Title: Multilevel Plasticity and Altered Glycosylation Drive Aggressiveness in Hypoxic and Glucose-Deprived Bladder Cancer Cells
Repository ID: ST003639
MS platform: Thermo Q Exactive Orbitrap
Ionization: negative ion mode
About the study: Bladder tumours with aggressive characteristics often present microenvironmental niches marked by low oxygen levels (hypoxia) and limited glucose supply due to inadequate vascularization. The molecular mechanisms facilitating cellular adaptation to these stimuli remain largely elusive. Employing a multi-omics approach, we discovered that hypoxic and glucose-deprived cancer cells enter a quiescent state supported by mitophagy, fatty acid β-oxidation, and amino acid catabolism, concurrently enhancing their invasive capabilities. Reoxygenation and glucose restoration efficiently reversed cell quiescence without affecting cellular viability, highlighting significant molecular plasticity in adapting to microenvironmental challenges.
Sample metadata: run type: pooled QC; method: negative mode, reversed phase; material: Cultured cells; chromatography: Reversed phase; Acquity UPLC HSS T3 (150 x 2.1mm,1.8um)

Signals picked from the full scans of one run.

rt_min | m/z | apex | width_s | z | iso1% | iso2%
3.63 | 210.9838 | 1.1e5 | 12 | - | - | -
3.63 | 272.9598 | 9.2e4 | 21 | - | - | -
3.63 | 372.9893 | 6.5e4 | 22 | - | - | -
3.65 | 318.8920 | 2.2e5 | 271 | - | - | -
3.65 | 163.0396 | 1.2e5 | 14 | - | - | -
3.65 | 182.9674 | 1.0e5 | 16 | - | - | -
3.65 | 356.8928 | 8.6e4 | 54 | - | - | -
3.65 | 219.1756 | 8.0e4 | 12 | - | - | -
3.67 | 192.9325 | 1.3e5 | 288 | - | - | -
3.67 | 253.0757 | 1.2e5 | 5 | - | - | -
3.67 | 180.9888 | 1.0e5 | 13 | - | - | -
3.67 | 296.8311 | 7.7e4 | 37 | - | - | -
3.67 | 222.8995 | 7.6e4 | 35 | - | - | -
3.69 | 193.0505 | 3.1e5 | 8 | - | - | -
3.69 | 150.0013 | 2.3e5 | 77 | - | - | -
3.69 | 268.8747 | 7.7e4 | 26 | - | - | -
3.69 | 341.8374 | 7.3e4 | 13 | - | - | -
3.71 | 259.0282 | 2.5e5 | 7 | - | - | -
3.71 | 244.9860 | 2.3e5 | 13 | - | - | -
3.71 | 289.0615 | 1.6e5 | 5 | - | - | -
3.71 | 317.0338 | 1.4e5 | 12 | - | - | -
3.71 | 324.7920 | 7.0e4 | 16 | - | - | -
3.74 | 185.0817 | 2.5e5 | 12 | - | - | -
3.74 | 326.8311 | 1.6e5 | 259 | - | - | -
3.74 | 311.8708 | 8.0e4 | 21 | - | - | -
3.76 | 353.8498 | 1.6e5 | 203 | - | - | -
3.76 | 408.7899 | 1.3e5 | 175 | - | - | -
3.76 | 323.8596 | 1.1e5 | 222 | - | - | -
3.76 | 384.8480 | 1.0e5 | 248 | - | - | -
3.76 | 328.8367 | 9.1e4 | 20 | - | - | -
3.76 | 301.0616 | 9.1e4 | 9 | - | - | -
3.76 | 189.1131 | 6.1e4 | 5 | - | - | -
3.78 | 308.8993 | 1.5e5 | 307 | - | - | -
3.78 | 174.9630 | 1.2e5 | 55 | - | - | -
3.78 | 192.9496 | 6.6e4 | 10 | - | - | -
3.80 | 246.9658 | 9.9e4 | 65 | - | - | -
3.80 | 285.9094 | 7.8e4 | 20 | - | - | -
3.80 | 290.8043 | 7.8e4 | 21 | - | - | -
3.80 | 134.9137 | 7.4e4 | 26 | - | - | -
3.82 | 165.0404 | 9.8e4 | 60 | - | - | -
3.82 | 378.8465 | 8.1e4 | 27 | - | - | -
3.82 | 182.9670 | 6.2e4 | 9 | - | - | -
3.84 | 252.9946 | 2.4e5 | 10 | - | - | -
3.84 | 187.1338 | 2.2e5 | 8 | - | - | -
3.84 | 267.9221 | 1.5e5 | 179 | - | - | -
3.84 | 196.9842 | 1.2e5 | 18 | - | - | -
3.84 | 224.9512 | 7.4e4 | 35 | - | - | -
3.84 | 424.7846 | 6.7e4 | 22 | - | - | -
3.87 | 315.8261 | 4.1e5 | 240 | - | - | -
3.87 | 147.9414 | 2.0e5 | 271 | - | - | -
3.87 | 214.8910 | 1.2e5 | 24 | - | - | -
3.87 | 310.8952 | 1.2e5 | 237 | - | - | -
3.87 | 208.0981 | 9.2e4 | 140 | - | - | -
3.87 | 163.9408 | 8.2e4 | 13 | - | - | -
3.87 | 80.9737 | 6.8e4 | 16 | - | - | -
3.87 | 392.8498 | 6.0e4 | 13 | - | - | -
3.89 | 526.1671 | 3.0e5 | 7 | - | - | -
3.89 | 205.9233 | 1.8e5 | 290 | - | - | -
3.89 | 324.8799 | 9.4e4 | 118 | - | - | -
3.89 | 222.8636 | 8.0e4 | 21 | - | - | -
3.89 | 124.8849 | 6.7e4 | 12 | - | - | -
3.89 | 184.9503 | 6.3e4 | 16 | - | - | -
3.89 | 362.8757 | 5.9e4 | 8 | - | - | -
3.89 | 171.8708 | 5.9e4 | 14 | - | - | -
3.91 | 306.8696 | 2.9e5 | 250 | - | - | -
3.91 | 151.1122 | 1.2e5 | 7 | - | - | -
3.91 | 288.8074 | 1.1e5 | 175 | - | - | -
3.91 | 199.0583 | 6.4e4 | 12 | - | - | -
3.93 | 298.8359 | 4.9e5 | 246 | - | - | -
3.93 | 173.1180 | 2.7e5 | 8 | - | - | -
3.93 | 196.9438 | 9.6e4 | 65 | - | - | -
3.93 | 305.9184 | 9.5e4 | 102 | - | - | -
3.93 | 371.8705 | 6.6e4 | 13 | - | - | -
3.95 | 185.1181 | 4.7e5 | 8 | - | - | -
3.95 | 262.8594 | 2.4e5 | 204 | - | - | -
3.95 | 318.7992 | 1.1e5 | 246 | - | - | -
3.95 | 338.9195 | 1.1e5 | 181 | - | - | -
3.95 | 187.8691 | 7.0e4 | 21 | - | - | -
3.95 | 336.8942 | 6.8e4 | 20 | - | - | -
3.95 | 456.7562 | 6.3e4 | 24 | - | - | -
3.95 | 119.9381 | 5.8e4 | 13 | - | - | -
3.98 | 236.0967 | 2.9e5 | 7 | - | - | -
3.98 | 465.8211 | 2.0e5 | 188 | - | - | -
3.98 | 342.8246 | 1.4e5 | 261 | - | - | -
3.98 | 316.8257 | 8.2e4 | 9 | - | - | -
3.98 | 144.9912 | 7.5e4 | 25 | - | - | -
3.98 | 518.8332 | 7.1e4 | 22 | - | - | -
3.98 | 358.9738 | 7.0e4 | 20 | - | - | -
3.98 | 240.9240 | 6.5e4 | 8 | - | - | -
4.00 | 327.8487 | 2.5e5 | 273 | - | - | -
4.00 | 438.8578 | 9.1e4 | 120 | - | - | -
4.00 | 217.8658 | 7.1e4 | 9 | - | - | -
4.00 | 163.8391 | 6.7e4 | 13 | - | - | -
4.02 | 191.9286 | 1.6e5 | 275 | - | - | -
4.02 | 248.9132 | 7.9e4 | 34 | - | - | -
4.02 | 129.0186 | 6.4e4 | 13 | - | - | -
4.04 | 538.7488 | 8.4e4 | 82 | - | - | -
4.04 | 75.0076 | 7.0e4 | 18 | - | - | -
4.06 | 333.0926 | 5.4e5 | 5 | - | - | -
4.06 | 192.0487 | 4.2e5 | 7 | - | - | -
4.06 | 190.9353 | 9.6e4 | 127 | - | - | -
4.06 | 173.9571 | 6.4e4 | 9 | - | - | -
4.08 | 275.8804 | 6.5e4 | 8 | - | - | -
4.08 | 169.8736 | 6.5e4 | 9 | - | - | -
4.11 | 380.8668 | 3.1e5 | 185 | - | - | -
4.11 | 232.9250 | 2.1e5 | 362 | - | - | -
4.11 | 314.8185 | 2.1e5 | 199 | - | - | -
4.11 | 278.9434 | 2.0e5 | 204 | - | - | -
4.11 | 281.8558 | 8.7e4 | 37 | - | - | -
4.11 | 367.8470 | 7.8e4 | 13 | - | - | -
4.11 | 175.0175 | 6.1e4 | 8 | - | - | -
4.13 | 313.8311 | 7.8e4 | 27 | - | - | -
4.13 | 308.9353 | 7.6e4 | 17 | - | - | -
4.13 | 189.8699 | 6.1e4 | 13 | - | - | -
4.13 | 179.0415 | 5.7e4 | 5 | - | - | -
4.15 | 276.9147 | 5.1e5 | 277 | - | - | -
4.15 | 342.8451 | 4.0e5 | 222 | - | - | -
4.15 | 450.8458 | 3.3e5 | 269 | - | - | -
4.15 | 119.9143 | 1.6e5 | 317 | - | - | -
4.15 | 352.8710 | 1.2e5 | 178 | - | - | -
4.15 | 438.8233 | 1.0e5 | 198 | - | - | -
4.15 | 169.9071 | 7.5e4 | 77 | - | - | -
4.17 | 385.8456 | 2.5e5 | 273 | - | - | -
4.17 | 289.7964 | 1.6e5 | 250 | - | - | -
4.17 | 161.9329 | 9.1e4 | 186 | - | - | -
4.17 | 176.9690 | 7.6e4 | 16 | - | - | -
4.17 | 328.8368 | 7.6e4 | 82 | - | - | -
4.17 | 226.8623 | 7.4e4 | 30 | - | - | -
4.17 | 198.9075 | 7.0e4 | 29 | - | - | -
4.19 | 195.0696 | 3.7e5 | 7 | - | - | -
4.19 | 197.1183 | 1.3e5 | 8 | - | - | -
4.19 | 305.0832 | 8.9e4 | 5 | - | - | -
4.19 | 362.8757 | 6.7e4 | 13 | - | - | -
4.21 | 148.9424 | 7.8e4 | 71 | - | - | -
4.21 | 138.8594 | 7.6e4 | 52 | - | - | -
4.21 | 195.9390 | 6.9e4 | 25 | - | - | -
4.24 | 165.9394 | 7.7e4 | 43 | - | - | -
4.24 | 265.8517 | 6.8e4 | 20 | - | - | -
4.24 | 257.8200 | 6.5e4 | 17 | - | - | -
4.24 | 139.9774 | 5.7e4 | 9 | - | - | -
4.26 | 167.1074 | 1.6e5 | 8 | - | - | -
4.26 | 169.0866 | 1.5e5 | 24 | - | - | -
4.26 | 188.0928 | 1.5e5 | 5 | - | - | -
4.26 | 314.8293 | 1.4e5 | 275 | - | - | -
4.26 | 370.8391 | 1.4e5 | 190 | - | - | -
4.26 | 239.0930 | 1.4e5 | 12 | - | - | -
4.26 | 100.9525 | 1.1e5 | 263 | - | - | -
4.26 | 239.1294 | 1.1e5 | 9 | - | - | -
4.26 | 299.8361 | 7.7e4 | 42 | - | - | -
4.26 | 121.9059 | 7.7e4 | 44 | - | - | -
4.26 | 184.9503 | 7.1e4 | 17 | - | - | -
4.26 | 313.8217 | 7.0e4 | 39 | - | - | -
4.26 | 146.0242 | 6.8e4 | 9 | - | - | -
4.28 | 335.8629 | 3.4e5 | 275 | - | - | -
4.28 | 252.8302 | 1.1e5 | 242 | - | - | -
4.28 | 375.8169 | 7.5e4 | 12 | - | - | -
4.28 | 358.9737 | 7.1e4 | 10 | - | - | -
4.28 | 290.8042 | 6.8e4 | 27 | - | - | -
4.30 | 338.8903 | 1.6e5 | 220 | - | - | -
4.30 | 242.9004 | 1.5e5 | 291 | - | - | -
4.30 | 298.1308 | 1.2e5 | 5 | - | - | -
4.30 | 118.9654 | 1.1e5 | 357 | - | - | -
4.30 | 372.9895 | 6.9e4 | 13 | - | - | -
4.32 | 336.8597 | 3.5e5 | 242 | - | - | -
4.32 | 152.0348 | 3.2e5 | 9 | - | - | -
4.32 | 369.8428 | 1.1e5 | 228 | - | - | -
4.32 | 337.8925 | 8.9e4 | 122 | - | - | -
4.32 | 311.8711 | 8.6e4 | 63 | - | - | -
4.32 | 329.8455 | 8.5e4 | 199 | - | - | -
4.32 | 175.9512 | 8.2e4 | 50 | - | - | -
4.32 | 122.0320 | 8.0e4 | 50 | - | - | -
4.32 | 169.8872 | 7.2e4 | 20 | - | - | -
4.32 | 392.8481 | 6.2e4 | 8 | - | - | -
4.35 | 352.8520 | 1.4e5 | 132 | - | - | -
4.35 | 240.8304 | 7.6e4 | 33 | - | - | -
4.35 | 407.7930 | 6.3e4 | 25 | - | - | -
4.37 | 388.1077 | 2.1e5 | 7 | - | - | -
4.37 | 326.1294 | 1.5e5 | 5 | - | - | -
4.37 | 189.8650 | 1.3e5 | 52 | - | - | -
4.37 | 464.8235 | 8.4e4 | 192 | - | - | -
4.37 | 178.9201 | 7.4e4 | 26 | - | - | -
4.37 | 219.0512 | 7.1e4 | 14 | - | - | -
4.39 | 342.1019 | 4.6e5 | 7 | - | - | -
4.39 | 372.1354 | 2.7e5 | 7 | - | - | -
4.39 | 456.2385 | 2.3e5 | 7 | - | - | -
4.39 | 310.1647 | 2.0e5 | 7 | - | - | -
4.39 | 278.1537 | 1.5e5 | 7 | - | - | -
4.39 | 348.1621 | 9.2e4 | 5 | - | - | -
4.39 | 238.8588 | 8.2e4 | 22 | - | - | -
4.39 | 371.8706 | 6.9e4 | 29 | - | - | -
4.41 | 213.9166 | 1.3e5 | 222 | - | - | -
4.41 | 241.1451 | 1.0e5 | 10 | - | - | -
4.41 | 193.0504 | 9.9e4 | 5 | - | - | -
4.43 | 178.9157 | 4.8e5 | 273 | - | - | -
4.43 | 317.0337 | 3.4e5 | 8 | - | - | -
4.43 | 301.0615 | 2.7e5 | 7 | - | - | -
4.43 | 232.8794 | 2.3e5 | 304 | - | - | -
4.43 | 293.9051 | 2.2e5 | 258 | - | - | -
4.43 | 226.9133 | 1.1e5 | 241 | - | - | -
4.43 | 150.9203 | 1.1e5 | 269 | - | - | -
